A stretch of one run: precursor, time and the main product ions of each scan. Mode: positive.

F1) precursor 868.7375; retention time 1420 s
#Ion m/z  abundance
184.029  22
463.222  6
528.237  12
630.618  21
648.539  9
791.760  7
792.681  100
810.040  20
810.697  33
825.567  5

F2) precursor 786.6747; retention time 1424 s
#Ion m/z  abundance
184.053  15
605.800  5
606.675  14
624.710  3
645.562  10
689.554  2
767.056  3
768.676  100

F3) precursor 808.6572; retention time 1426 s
#Ion m/z  abundance
392.362  100
417.391  48
627.671  35
749.674  31
790.793  27

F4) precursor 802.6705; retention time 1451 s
#Ion m/z  abundance
184.065  100
759.611  4
760.734  2
802.679  51

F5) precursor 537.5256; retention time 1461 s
#Ion m/z  abundance
113.137  14
127.169  18
137.142  9
155.117  28
225.181  39
239.238  21
257.282  10
263.293  36
281.187  100
297.264  44

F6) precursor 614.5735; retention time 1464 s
#Ion m/z  abundance
123.947  47
130.104  42
184.072  100
186.027  44
313.273  42
324.340  41
341.309  43
364.899  41
364.958  44
485.917  44

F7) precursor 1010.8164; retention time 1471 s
#Ion m/z  abundance
603.627  20
652.665  18
846.704  78
866.774  37
928.597  100
950.730  31
951.815  38
952.768  18
992.985  32
994.100  19

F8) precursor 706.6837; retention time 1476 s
#Ion m/z  abundance
184.118  17
454.381  9
579.552  19
580.518  100
603.659  12
630.736  49
648.654  73
675.661  23
688.644  15
689.820  13

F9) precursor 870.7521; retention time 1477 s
#Ion m/z  abundance
184.011  11
632.574  17
650.646  9
794.655  100
812.532  41

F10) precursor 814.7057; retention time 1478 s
#Ion m/z  abundance
184.074  100
264.269  26
265.272  28
266.275  7
303.328  4
304.283  4
305.910  5
417.999  4
653.867  4
812.644  5

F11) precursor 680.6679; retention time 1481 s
#Ion m/z  abundance
176.007  11
365.289  9
576.373  14
593.300  17
597.384  10
604.650  100
622.129  13
622.797  27
662.721  46
663.529  85

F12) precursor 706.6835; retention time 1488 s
#Ion m/z  abundance
128.876  5
184.074  100
356.352  7
431.803  5
454.222  5
465.305  8
486.260  5
580.365  11
593.248  5
655.296  5

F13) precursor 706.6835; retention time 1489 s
#Ion m/z  abundance
184.124  90
453.384  14
565.602  17
579.501  48
580.375  90
630.691  40
648.650  54
675.665  33
688.656  100
689.649  21

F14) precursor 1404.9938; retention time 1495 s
#Ion m/z  abundance
674.747  66
825.867  66
831.006  100
840.927  77
843.506  79
1066.765  93
1149.954  64
1222.054  82
1345.029  75
1387.452  68

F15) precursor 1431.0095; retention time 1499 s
#Ion m/z  abundance
578.589  82
587.520  100
611.540  86
842.741  60
860.814  69
872.578  80
883.609  71
892.545  86
1358.662  54
1371.447  82

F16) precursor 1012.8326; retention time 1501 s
#Ion m/z  abundance
826.732  48
830.849  73
850.900  61
852.057  49
852.897  34
930.793  52
953.107  73
953.841  100
954.845  55
994.846  83

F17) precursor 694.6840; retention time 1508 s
#Ion m/z  abundance
338.308  58
339.410  47
365.192  24
382.389  43
383.343  29
618.674  32
636.618  21
663.167  11
676.703  100
677.459  20

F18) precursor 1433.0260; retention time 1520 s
#Ion m/z  abundance
575.126  51
825.647  53
839.497  36
854.132  50
857.436  100
858.529  68
871.277  96
886.647  68
1176.857  60
1414.865  58

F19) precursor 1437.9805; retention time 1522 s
#Ion m/z  abundance
95.086  6
135.118  5
256.960  11
265.254  6
274.970  100
561.490  8
575.505  42
589.521  40
603.538  8
849.468  5

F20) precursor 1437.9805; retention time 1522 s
#Ion m/z  abundance
561.468  7
575.472  34
589.539  38
603.603  8
835.425  22
837.529  6
849.445  100
863.429  100
875.475  5
877.434  25

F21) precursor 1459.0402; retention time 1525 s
#Ion m/z  abundance
839.543  49
849.528  81
850.655  42
865.139  48
871.510  46
875.590  69
884.552  100
886.585  41
1397.596  43
1401.048  45

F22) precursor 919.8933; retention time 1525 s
#Ion m/z  abundance
268.301  10
338.307  16
369.349  100
370.352  6
605.600  76
606.604  8
919.894  8

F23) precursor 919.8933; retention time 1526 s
#Ion m/z  abundance
338.419  3
369.681  100
605.739  85
606.422  33
901.315  2
901.954  19

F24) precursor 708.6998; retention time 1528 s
#Ion m/z  abundance
276.964  4
314.371  7
382.752  8
565.935  4
623.589  5
632.659  100
650.662  60
676.601  11
690.757  57
691.532  5

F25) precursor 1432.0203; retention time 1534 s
#Ion m/z  abundance
562.100  44
579.209  37
582.625  27
589.691  32
839.723  27
855.448  25
857.402  100
879.576  70
1179.557  51
1414.259  83

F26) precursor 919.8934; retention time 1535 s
#Ion m/z  abundance
268.301  10
338.306  15
369.348  100
605.600  79
919.893  8

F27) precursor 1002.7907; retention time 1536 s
#Ion m/z  abundance
452.419  8
605.622  22
657.709  12
738.679  20
766.739  17
942.781  12
983.946  59
984.800  34
985.850  18
1002.792  100

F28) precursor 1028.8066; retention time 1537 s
#Ion m/z  abundance
504.370  50
522.510  13
683.757  11
746.525  23
764.748  100
845.865  25
968.836  34
970.009  9
998.983  12
1011.058  11

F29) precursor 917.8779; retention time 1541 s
#Ion m/z  abundance
268.301  5
338.306  9
367.333  100
368.336  3
605.600  42
618.595  2
917.879  35

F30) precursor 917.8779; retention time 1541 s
#Ion m/z  abundance
605.859  100
618.613  3
899.837  16

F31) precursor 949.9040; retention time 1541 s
#Ion m/z  abundance
132.066  2
268.301  7
338.306  17
399.359  100
400.362  4
605.600  71
606.603  5
949.906  5

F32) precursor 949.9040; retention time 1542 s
#Ion m/z  abundance
338.373  3
399.449  92
400.062  48
605.471  60
606.175  100
931.812  3

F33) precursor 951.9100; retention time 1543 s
#Ion m/z  abundance
268.301  8
269.304  7
338.306  16
339.310  17
399.359  79
400.362  100
401.365  39
605.600  21
606.603  70
607.606  68

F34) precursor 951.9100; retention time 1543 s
#Ion m/z  abundance
268.320  3
269.309  3
399.388  58
400.367  68
401.373  25
605.671  34
606.666  100
607.623  100
933.930  3

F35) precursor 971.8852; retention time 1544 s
#Ion m/z  abundance
634.690  3
840.995  4
896.014  4
940.034  100
941.020  45
954.017  4
955.082  2

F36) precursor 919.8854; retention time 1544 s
#Ion m/z  abundance
268.301  9
338.307  12
339.310  8
367.333  85
368.336  100
369.344  59
605.600  38
606.603  38
607.606  44
919.885  83

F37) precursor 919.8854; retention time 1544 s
#Ion m/z  abundance
268.248  6
367.343  91
368.320  100
369.323  73
605.620  100
606.602  79
607.605  75
619.696  3
900.977  8
901.901  44

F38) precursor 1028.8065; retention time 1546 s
#Ion m/z  abundance
746.560  35
764.693  98
946.891  51
982.765  35
985.013  35
995.879  70
996.922  97
998.958  100
1010.522  35
1011.198  54

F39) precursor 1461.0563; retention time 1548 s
#Ion m/z  abundance
853.589  39
854.505  42
857.680  17
867.595  52
868.561  31
871.618  100
872.510  45
885.428  48
886.557  52
1443.241  17

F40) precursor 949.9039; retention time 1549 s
#Ion m/z  abundance
132.066  2
268.301  7
338.306  17
399.359  100
605.600  73
949.905  4

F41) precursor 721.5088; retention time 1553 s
#Ion m/z  abundance
184.105  91
397.296  29
464.374  16
595.414  28
623.639  27
639.721  16
661.514  47
702.948  40
703.729  100
704.588  28

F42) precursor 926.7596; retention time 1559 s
#Ion m/z  abundance
643.561  33
644.483  21
662.601  27
673.469  18
674.622  18
743.691  23
866.704  38
867.703  100
868.792  24
908.878  45

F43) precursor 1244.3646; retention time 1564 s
#Ion m/z  abundance
889.029  21
896.865  35
963.663  23
1112.010  38
1161.889  24
1162.870  38
1213.148  24
1224.899  40
1225.977  71
1227.185  100

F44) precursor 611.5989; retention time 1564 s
#Ion m/z  abundance
325.161  7
355.149  24
356.202  23
473.503  12
553.503  11
555.055  7
555.925  6
593.601  100
594.652  12
611.607  53

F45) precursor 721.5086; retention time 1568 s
#Ion m/z  abundance
184.063  77
397.407  40
435.528  17
469.312  17
493.450  20
595.459  47
623.644  25
661.769  27
702.785  55
703.785  100

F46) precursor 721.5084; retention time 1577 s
#Ion m/z  abundance
184.057  100
364.359  21
397.410  27
469.404  24
581.427  29
595.401  87
623.559  23
661.854  23
702.761  54
703.767  61

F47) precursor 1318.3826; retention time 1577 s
#Ion m/z  abundance
533.506  18
600.543  13
696.755  14
742.680  18
1032.970  22
1037.080  11
1263.433  13
1267.981  11
1301.129  100
1301.889  16

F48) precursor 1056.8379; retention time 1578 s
#Ion m/z  abundance
792.638  68
871.750  15
872.683  12
873.709  16
974.691  28
988.962  13
996.639  100
997.811  37
1037.942  19
1038.868  35

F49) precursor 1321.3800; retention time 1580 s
#Ion m/z  abundance
590.661  35
665.437  33
718.430  25
988.078  30
1032.702  17
1100.795  61
1105.289  57
1147.685  25
1285.373  74
1303.571  100

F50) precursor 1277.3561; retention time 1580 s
#Ion m/z  abundance
267.970  22
281.104  64
341.062  24
355.154  100
356.034  23
429.088  67
430.180  21
431.128  69
1244.598  22
1260.197  27

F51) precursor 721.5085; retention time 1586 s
#Ion m/z  abundance
184.045  68
397.288  35
437.311  27
577.445  30
580.745  29
595.412  47
639.427  40
663.302  42
702.869  50
703.720  100

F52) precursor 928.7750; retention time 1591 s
#Ion m/z  abundance
478.418  8
643.524  16
645.653  11
672.597  14
690.691  16
796.766  9
880.782  8
893.797  8
910.685  100
911.730  27

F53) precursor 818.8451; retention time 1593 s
#Ion m/z  abundance
268.338  32
551.625  100
552.250  58
605.624  14

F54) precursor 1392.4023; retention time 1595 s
#Ion m/z  abundance
714.012  21
778.699  20
844.475  4
1078.994  3
1122.875  23
1239.383  12
1339.575  6
1346.538  35
1352.306  7
1375.441  100

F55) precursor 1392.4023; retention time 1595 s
#Ion m/z  abundance
1020.502  8
1127.760  4
1136.219  24
1290.931  13
1328.772  4
1334.084  19
1356.581  13
1371.240  8
1374.291  100
1375.309  9

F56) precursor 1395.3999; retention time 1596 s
#Ion m/z  abundance
846.636  27
929.597  12
1247.941  22
1280.129  23
1335.284  16
1337.628  30
1344.946  9
1360.129  13
1377.178  100
1378.357  24

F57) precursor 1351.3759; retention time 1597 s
#Ion m/z  abundance
282.047  36
800.067  36
990.257  60
1045.287  40
1062.283  100
1206.173  47
1292.233  42
1303.214  49
1316.117  79
1334.259  93

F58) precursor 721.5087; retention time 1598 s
#Ion m/z  abundance
184.124  58
397.412  24
437.266  21
581.679  29
595.523  21
623.666  21
661.670  23
663.583  39
702.781  100
703.729  77

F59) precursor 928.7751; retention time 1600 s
#Ion m/z  abundance
504.439  28
643.568  27
645.630  18
646.561  24
664.576  39
671.639  17
672.622  20
868.879  23
910.827  100
911.840  33

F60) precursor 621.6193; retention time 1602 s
#Ion m/z  abundance
155.120  35
183.146  33
225.213  36
281.243  70
291.315  34
309.245  45
322.345  44
338.331  69
381.380  48
603.617  100

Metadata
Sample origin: Homo sapiens
Instrument: LTQ Orbitrap Velos
Strain: HEK293T
Material: cells
Treatment: viral protein ORF3a plasmid
Time: 48 h
Project: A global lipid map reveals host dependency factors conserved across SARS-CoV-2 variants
